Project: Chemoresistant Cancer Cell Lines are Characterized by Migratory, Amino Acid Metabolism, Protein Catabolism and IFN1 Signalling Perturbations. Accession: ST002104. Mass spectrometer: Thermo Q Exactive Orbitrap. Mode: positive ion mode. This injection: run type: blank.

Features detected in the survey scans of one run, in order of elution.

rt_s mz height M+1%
449 103.951 4.3e5 -
449 88.076 4.2e5 -
449 113.071 4.1e5 -
450 419.056 5.2e5 -
452 146.964 1.0e6 -
452 351.752 6.1e5 -
454 239.128 3.6e5 -
455 277.229 6.2e5 -
455 503.714 5.3e5 -
456 235.080 5.4e5 -
457 120.065 4.5e5 -
457 118.082 4.2e5 -
458 146.960 1.1e6 -
458 508.706 5.2e5 -
459 92.059 5.1e5 -
460 421.055 6.9e5 -
460 147.076 5.6e5 -
463 600.405 1.2e6 -
463 405.199 5.7e5 -
463 335.809 5.4e5 -
463 103.951 5.3e5 -
463 158.082 5.2e5 -
463 249.185 5.1e5 -
465 233.939 8.4e5 -
465 462.850 6.5e5 -
465 147.030 5.0e5 -
465 193.095 4.3e5 -
466 355.223 7.2e5 -
466 424.742 6.9e5 -
466 331.813 6.8e5 -
467 217.107 5.5e5 -
467 142.086 4.4e5 -
467 125.953 4.0e5 -
467 213.123 3.9e5 -
468 116.071 6.8e5 -
469 616.428 6.7e5 -
469 232.154 6.0e5 -
470 331.755 5.7e5 -
471 419.056 5.5e5 -
471 589.645 3.5e5 -
473 232.191 7.7e5 -
473 171.149 6.4e5 -
473 227.187 5.9e5 -
474 144.934 1.3e6 -
474 139.075 6.2e5 -
474 240.794 5.2e5 -
474 113.071 4.8e5 -
474 348.773 4.2e5 -
474 372.249 4.2e5 -
474 329.845 4.0e5 -
475 114.091 5.2e5 -
475 260.185 3.5e5 -
476 128.107 7.4e5 -
476 289.097 5.4e5 -
477 144.103 5.9e5 -
478 103.951 5.6e5 -
478 118.082 4.8e5 -
479 513.676 4.1e5 -
480 335.809 6.1e5 -
480 498.402 4.8e5 -
480 222.112 3.5e5 -
482 508.706 6.1e5 -
482 126.103 4.9e5 -
482 405.199 4.7e5 -
482 223.096 4.0e5 -
483 146.996 1.1e6 -
483 595.640 6.8e5 -
483 340.217 6.5e5 -
483 144.934 1.2e6 -
483 100.112 6.1e5 -
484 260.222 4.2e5 -
485 355.223 7.4e5 -
485 249.185 6.3e5 -
485 232.190 6.2e5 -
485 220.170 6.0e5 -
485 150.112 5.8e5 -
485 233.883 4.9e5 -
485 329.846 4.2e5 -
485 85.064 3.0e5 -
486 351.752 5.8e5 -
486 277.199 5.1e5 -
486 702.495 5.0e5 -
486 106.957 4.9e5 -
486 88.076 2.9e5 -
487 456.353 5.3e5 -
487 336.180 5.0e5 -
488 128.071 6.7e5 -
488 145.010 5.6e5 -
488 193.095 5.0e5 -
488 142.086 4.3e5 -
488 120.982 2.8e5 -
490 277.229 5.6e5 -
491 146.957 1.1e6 -
493 233.869 5.8e5 -
493 348.772 3.6e5 -
494 235.888 8.6e5 -
494 233.954 8.2e5 -
494 235.952 7.7e5 -
494 235.867 6.2e5 -
495 420.746 4.4e5 -
495 120.065 3.7e5 -
497 421.055 5.4e5 -
499 326.823 4.9e5 -
500 331.813 7.6e5 -
500 147.076 6.0e5 -
500 128.071 5.9e5 -
501 351.752 5.9e5 -
503 702.497 6.1e5 -
503 103.951 4.9e5 -
503 236.073 4.8e5 -
503 146.962 1.3e6 -
503 190.108 5.1e5 -
504 146.932 8.1e5 -
505 145.007 1.2e6 -
505 419.056 6.5e5 -
505 513.675 5.8e5 -
505 233.868 5.8e5 -
505 212.129 4.7e5 -
505 303.968 3.9e5 -
507 147.028 7.7e5 -
507 232.190 5.7e5 -
507 118.082 5.0e5 -
507 194.894 3.9e5 -
508 139.050 6.3e5 -
508 233.821 4.7e5 -
509 419.773 5.3e5 -
510 209.165 6.0e5 -
510 171.149 5.9e5 -
512 235.875 5.9e5 -
512 236.073 4.9e5 -
513 256.059 7.1e5 -
513 227.187 6.9e5 -
513 113.071 6.2e5 -
513 233.876 6.0e5 -
514 332.122 7.5e5 -
514 340.217 7.3e5 -
515 511.677 7.1e5 -
515 233.946 5.8e5 -
515 103.950 4.1e5 -
516 413.288 7.4e5 -
516 326.823 5.2e5 -
516 240.794 5.0e5 -
516 129.958 4.2e5 -
517 172.116 8.9e5 -
518 106.957 4.3e5 -
518 239.128 3.8e5 -
520 235.888 7.2e5 -
520 289.097 4.3e5 -
520 92.058 4.0e5 -
520 120.982 3.8e5 -
521 194.085 9.2e5 -
521 314.280 6.1e5 -
521 125.954 5.6e5 -
521 114.092 5.5e5 -
521 220.170 4.7e5 -
522 503.714 5.7e5 -
523 209.165 6.2e5 -
525 235.873 4.9e5 -
527 702.497 5.5e5 -
528 223.097 4.7e5 -
528 120.065 4.3e5 -
529 120.982 5.0e5 -
529 421.055 4.2e5 -
530 331.813 7.3e5 -
530 222.112 5.3e5 -
530 595.640 4.6e5 -
530 240.794 4.3e5 -
531 150.112 7.9e5 -
531 123.055 7.3e5 -
531 188.176 5.3e5 -
531 126.103 4.2e5 -
531 329.845 3.8e5 -
533 462.851 6.3e5 -
533 250.118 3.8e5 -
533 419.773 4.6e5 -
534 335.809 7.4e5 -
534 236.073 5.6e5 -
535 100.112 7.0e5 -
535 232.191 6.6e5 -
535 139.050 6.3e5 -
536 277.230 6.2e5 -
537 593.642 7.4e5 -
537 227.187 6.7e5 -
537 256.059 6.5e5 -
537 217.107 4.9e5 -
537 144.103 4.8e5 -
538 472.378 9.3e5 -
538 340.217 6.1e5 -
538 326.828 4.6e5 -
539 114.091 6.1e5 -
539 129.958 5.1e5 -
540 223.097 3.7e5 -
542 186.124 1.2e6 -
542 104.107 6.4e5 -
543 242.792 8.0e5 -
543 128.071 5.9e5 -
543 146.960 1.3e6 -
543 213.123 6.1e5 -
543 113.071 3.9e5 -
544 160.097 1.2e6 -
544 373.259 5.3e5 -
545 142.086 1.1e6 -
546 591.643 6.1e5 -
546 88.076 5.6e5 -
546 106.957 4.8e5 -
547 118.082 5.3e5 -
548 235.888 7.5e5 -
548 233.891 7.5e5 -
548 227.187 6.3e5 -
548 171.149 5.2e5 -
549 144.959 1.3e6 -
549 395.215 1.1e6 -
549 355.223 9.7e5 -
549 147.029 7.6e5 -
549 188.176 5.8e5 -
549 111.044 4.0e5 -
551 146.964 1.0e6 -
551 250.118 6.2e5 -
551 146.957 5.9e5 -
551 190.108 4.0e5 -
552 462.851 5.8e5 -
553 418.291 1.2e6 -
553 215.094 4.2e5 -
553 175.119 4.2e5 -
553 277.229 6.2e5 -
555 413.289 6.2e5 -
556 100.112 5.9e5 -
558 591.644 4.6e5 -
559 233.939 9.0e5 -
559 246.134 4.3e5 -
560 600.405 7.6e5 -
560 231.134 5.2e5 -
561 147.029 8.3e5 -
562 146.958 1.3e6 -
562 147.006 7.1e5 -
562 92.058 5.0e5 -
563 227.187 6.9e5 -
563 356.279 5.4e5 -
563 289.097 5.1e5 -
563 217.033 9.3e5 -
563 139.050 6.9e5 -
563 419.056 5.5e5 -
563 129.958 4.0e5 -
564 233.953 7.9e5 -
564 212.129 5.1e5 -
566 145.868 6.2e5 -
567 351.752 4.8e5 -
568 256.059 5.9e5 -
568 326.828 3.9e5 -
569 235.888 6.3e5 -
570 224.914 5.3e5 -
571 235.945 4.5e5 -
572 133.960 6.9e5 -
572 279.159 6.6e5 -
572 233.946 5.0e5 -
572 114.092 4.9e5 -
572 212.061 4.1e5 -
573 272.233 8.4e5 -
573 88.076 6.1e5 -
573 195.890 3.3e5 -
574 147.076 6.0e5 -
574 217.107 3.8e5 -
575 209.165 6.8e5 -
575 249.185 6.2e5 -
575 175.119 5.5e5 -
576 215.094 6.4e5 -
576 355.223 5.5e5 -
579 139.050 7.2e5 -
579 231.134 5.1e5 -
579 419.057 4.5e5 -
579 194.894 4.3e5 -
580 146.964 1.0e6 -
580 150.112 6.7e5 -
580 225.132 6.4e5 -
580 239.139 5.9e5 -
580 235.881 4.5e5 -
581 424.741 9.2e5 -
581 146.933 8.1e5 -
581 421.055 6.8e5 -
581 190.108 5.9e5 -
581 250.118 5.4e5 -
582 236.073 7.7e5 -
583 300.706 4.3e5 -
583 103.961 3.6e5 -
583 147.004 5.1e5 -
584 146.081 5.7e5 -
586 145.008 1.3e6 -
587 145.869 4.7e5 -
588 335.809 6.4e5 -
588 215.094 4.8e5 -
588 103.951 4.5e5 -
589 160.917 4.8e5 -
590 351.751 6.9e5 -
590 85.064 3.5e5 -
591 212.128 6.9e5 -
591 419.773 6.3e5 -
592 462.350 7.7e5 -
592 129.958 5.0e5 -
594 235.952 4.6e5 -
595 146.964 7.2e5 -
595 233.954 5.3e5 -
596 144.103 7.1e5 -
596 326.829 4.2e5 -
597 212.074 9.1e5 -
597 146.081 5.4e5 -
598 125.954 8.2e5 -
598 114.092 4.0e5 -
599 413.288 6.5e5 -
599 222.112 4.8e5 -
600 289.098 6.6e5 -
600 151.097 5.4e5 -
600 171.149 5.2e5 -
600 118.082 5.0e5 -
600 419.057 4.1e5 -
601 100.112 5.3e5 -
602 340.217 7.3e5 -
603 209.915 4.5e5 -
603 472.377 8.5e5 -
603 343.306 6.0e5 -
604 133.960 6.7e5 -
604 120.065 4.6e5 -
605 147.003 8.7e5 -
605 129.958 3.6e5 -
606 106.957 4.5e5 -
607 351.751 8.2e5 -
607 424.742 7.5e5 -
607 233.875 5.7e5 -
609 146.960 1.3e6 -
609 600.405 8.6e5 -
609 221.035 8.1e5 -
609 130.050 6.2e5 -
609 232.191 6.1e5 -
609 146.165 5.1e5 -
610 235.689 9.2e5 -
610 233.934 7.9e5 -
610 114.091 5.2e5 -
611 412.783 6.1e5 -
611 100.112 5.9e5 -
612 128.071 1.0e6 -
612 90.091 1.0e6 -
612 195.122 9.8e5 -
612 233.939 9.8e5 -
612 146.935 9.6e5 -
612 146.081 8.6e5 -
613 272.233 6.6e5 -
613 147.076 5.2e5 -
613 413.289 6.8e5 -
614 277.229 5.7e5 -
615 146.964 1.1e6 -
616 395.215 5.1e5 -
617 326.829 4.0e5 -
618 142.086 4.1e5 -
619 147.003 8.0e5 -
619 221.035 5.2e5 -
619 118.082 4.8e5 -
620 147.028 8.7e5 -
620 355.223 4.7e5 -
621 419.057 6.3e5 -
622 222.112 6.9e5 -
623 114.055 3.9e5 -
623 289.097 6.4e5 -
624 133.960 6.4e5 -
624 160.917 3.8e5 -
625 224.914 4.2e5 -
626 171.149 5.0e5 -
626 175.119 4.8e5 -
627 239.106 4.5e5 -
628 147.026 8.7e5 -
628 326.828 4.7e5 -
629 335.809 5.6e5 -
630 395.215 8.9e5 -
630 375.239 7.9e5 -
630 209.165 6.2e5 -
631 213.123 7.5e5 -
631 424.742 6.6e5 -
631 130.050 6.4e5 -
632 279.159 6.4e5 -
633 129.958 4.5e5 -
633 227.187 7.5e5 -
633 147.004 6.6e5 -
634 212.116 1.1e6 -
634 242.792 4.4e5 -
635 212.074 9.7e5 -
635 332.122 7.4e5 -
635 120.065 6.3e5 -
636 249.185 6.1e5 -
636 239.139 6.0e5 -
637 348.773 6.9e5 -
637 374.749 6.2e5 -
638 331.813 7.2e5 -
638 144.103 5.9e5 -
639 424.742 8.4e5 -
639 150.112 6.5e5 -
641 103.961 3.8e5 -
641 194.894 3.8e5 -
642 160.916 5.9e5 -
643 462.350 6.8e5 -
643 212.033 5.0e5 -
643 212.074 9.9e5 -
643 340.217 8.0e5 -
